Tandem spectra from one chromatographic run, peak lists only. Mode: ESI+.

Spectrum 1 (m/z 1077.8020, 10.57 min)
MZ, Abund
1077.8020, 100
195.0371, 96
883.7633, 4
116.9692, 4

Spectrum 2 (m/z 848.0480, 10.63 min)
MZ, Abund
550.4911, 100
551.5008, 66
549.4769, 59
574.4905, 43
548.4771, 41
575.4890, 39
576.5303, 36
576.5029, 29
602.5249, 22
573.4847, 13
830.8140, 12
577.5129, 10
575.5238, 10
184.0719, 8
601.5069, 7
574.4676, 7
523.4865, 7
574.5999, 3

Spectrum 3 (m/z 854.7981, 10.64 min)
MZ, Abund
854.7974, 100
580.5286, 25
579.5275, 17
581.5336, 17
554.5128, 15
553.5107, 11
555.5161, 8
578.5199, 7
552.5069, 6
551.5005, 2

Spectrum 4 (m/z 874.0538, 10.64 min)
MZ, Abund
576.5051, 100
575.5023, 64
600.5050, 46
574.4929, 37
601.5134, 26
856.8558, 23
599.5029, 19
856.7319, 18
577.5082, 17
574.5989, 16
856.7819, 16
602.5269, 12
603.5330, 11
576.6052, 11
573.4683, 11
602.5007, 9
263.2393, 6
573.5018, 5

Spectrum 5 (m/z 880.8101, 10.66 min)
MZ, Abund
880.8128, 100
580.5281, 29
579.5241, 22
581.5289, 18
606.5408, 18
607.5458, 12
605.5411, 12
578.5192, 10
604.5362, 4
577.5101, 2
863.7844, 2
582.5383, 1

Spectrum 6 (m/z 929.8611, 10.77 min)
MZ, Abund
630.5516, 100
628.5349, 73
606.5521, 60
912.8035, 57
629.5468, 48
627.5334, 32
605.5485, 30
632.5674, 23
604.5355, 20
656.5673, 19
602.5197, 17
603.5324, 12
631.5653, 11
894.7925, 9
601.5173, 9
578.5211, 9
580.5356, 7
655.5638, 7

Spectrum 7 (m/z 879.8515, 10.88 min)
MZ, Abund
606.5521, 100
578.5209, 92
580.5357, 89
577.5178, 59
605.5490, 57
579.5325, 55
862.7924, 4
876.9900, 3

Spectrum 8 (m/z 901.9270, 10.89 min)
MZ, Abund
602.6199, 100
602.5199, 87
604.5354, 45
601.5168, 40
884.8778, 38
603.5339, 20
600.6113, 16
628.5353, 13
884.7867, 12
600.4982, 8
884.7580, 8
579.5369, 5
578.5270, 5
898.9167, 5
599.5014, 5
577.5095, 4
252.2684, 4

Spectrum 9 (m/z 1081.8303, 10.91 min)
MZ, Abund
1081.8306, 100
195.0362, 87
116.9699, 3

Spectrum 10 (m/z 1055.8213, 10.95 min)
MZ, Abund
195.0363, 100
1055.8267, 96
370.3577, 8
785.6279, 7
371.3544, 5
116.9692, 5
134.9804, 4

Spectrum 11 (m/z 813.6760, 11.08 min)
MZ, Abund
813.6769, 100
184.0736, 24
795.6676, 1
185.0765, 1
753.5648, 1

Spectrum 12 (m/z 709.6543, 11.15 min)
MZ, Abund
709.6511, 100
59.0627, 25
195.0349, 20
369.3567, 16
237.0963, 6
369.3354, 5
165.9917, 2

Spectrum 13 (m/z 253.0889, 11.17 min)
MZ, Abund
195.0366, 100
116.9684, 70
59.0633, 44
253.0896, 12
134.9789, 6

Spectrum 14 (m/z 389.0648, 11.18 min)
MZ, Abund
195.0364, 100
116.9686, 24
371.0538, 19
389.0641, 6
134.9784, 3

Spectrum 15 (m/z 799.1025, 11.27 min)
MZ, Abund
411.0457, 100
217.0180, 57
605.0740, 35
799.0995, 18
587.0601, 4

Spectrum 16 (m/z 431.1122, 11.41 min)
MZ, Abund
237.0830, 100
195.0360, 63
116.9683, 13
431.1139, 10

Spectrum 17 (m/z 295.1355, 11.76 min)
MZ, Abund
237.0833, 100
195.0361, 84
116.9681, 43
134.9784, 5
295.1369, 5

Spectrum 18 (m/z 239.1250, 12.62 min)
MZ, Abund
163.0754, 100
116.9678, 78
197.0414, 61
105.0350, 47
117.9709, 23
196.0400, 20
59.0516, 13
195.0361, 11
77.0405, 11
180.9778, 6
178.9859, 5
152.8876, 4
59.0639, 4
88.9377, 4
134.9799, 3

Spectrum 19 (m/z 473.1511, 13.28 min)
MZ, Abund
237.0826, 100
195.0354, 81
473.1578, 21
279.0937, 13
116.9685, 13

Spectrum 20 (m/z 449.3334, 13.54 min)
MZ, Abund
59.0628, 100
195.0360, 61
255.0940, 20
254.9727, 14
255.1217, 14
318.9828, 10
255.2002, 9
239.0008, 9
217.0174, 8
116.9674, 8
414.3281, 7
361.0311, 7
344.9948, 7
197.0398, 6
253.0909, 6
196.0386, 4
255.1664, 4
254.0922, 4

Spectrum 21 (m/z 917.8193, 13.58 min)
MZ, Abund
917.8233, 100
832.5823, 12
840.4728, 6
59.0633, 5
835.6232, 4
773.5093, 3
835.6558, 2
832.6053, 2

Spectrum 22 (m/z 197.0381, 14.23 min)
MZ, Abund
116.9680, 100
117.9726, 28
88.9370, 14
118.9759, 13
114.9529, 7
59.0623, 6
113.9516, 5
136.9805, 4
57.0722, 4

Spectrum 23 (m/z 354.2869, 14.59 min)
MZ, Abund
354.2845, 100
337.2210, 33
103.0759, 25
175.1329, 21
312.9738, 13
319.2661, 12
87.0455, 11
59.0524, 10
336.1803, 7
233.9853, 5
309.2248, 5
195.0342, 3
232.9756, 3
59.0626, 3
337.3108, 3
163.1299, 3
294.0159, 2
293.0076, 2

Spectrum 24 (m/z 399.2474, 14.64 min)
MZ, Abund
399.2515, 100
338.9601, 53
217.0176, 52
381.3143, 46
299.1630, 24
59.0627, 16
199.0734, 16
256.9663, 12
173.0948, 11
274.9768, 7
339.1536, 7
382.2222, 7
296.2995, 5
381.1909, 5
234.9007, 5
382.3704, 4
195.0369, 4
356.9780, 4

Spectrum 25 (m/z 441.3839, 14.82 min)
MZ, Abund
441.3824, 100
383.3089, 90
59.0628, 84
381.0108, 50
378.1799, 46
195.0398, 21
337.0139, 18
294.9654, 17
217.0192, 16
321.2127, 15
397.1376, 13
87.0445, 12
424.3553, 7
378.1549, 6
153.0022, 6
424.2492, 3
423.3660, 3

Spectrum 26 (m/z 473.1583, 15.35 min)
MZ, Abund
237.0837, 100
195.0353, 92
279.0943, 21
473.1570, 16
116.9676, 14
59.0638, 3

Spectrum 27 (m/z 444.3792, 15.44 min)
MZ, Abund
444.3817, 100
427.3064, 78
59.0629, 56
427.3746, 39
315.1806, 24
250.1775, 23
185.1224, 11
217.0153, 6
250.1410, 5
250.1946, 5
147.0815, 4
133.0945, 3
71.0862, 3
156.9615, 3

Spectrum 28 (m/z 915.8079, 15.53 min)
MZ, Abund
915.8124, 100
721.5058, 19
59.0634, 4
830.5674, 3
253.0894, 2
195.0353, 1

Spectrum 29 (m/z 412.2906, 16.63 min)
MZ, Abund
217.0175, 100
218.0215, 96
395.2665, 24
293.0039, 13
232.9833, 13
352.0436, 7
250.9938, 6
100.1119, 5
310.9777, 5
395.3805, 4
311.0145, 4
195.0373, 3
218.1058, 3
87.0442, 3

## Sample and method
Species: Homo sapiens
Clinical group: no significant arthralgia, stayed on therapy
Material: serum
Treatment: before aromatase inhibitor therapy
Time: baseline
Method: positive mode
Title: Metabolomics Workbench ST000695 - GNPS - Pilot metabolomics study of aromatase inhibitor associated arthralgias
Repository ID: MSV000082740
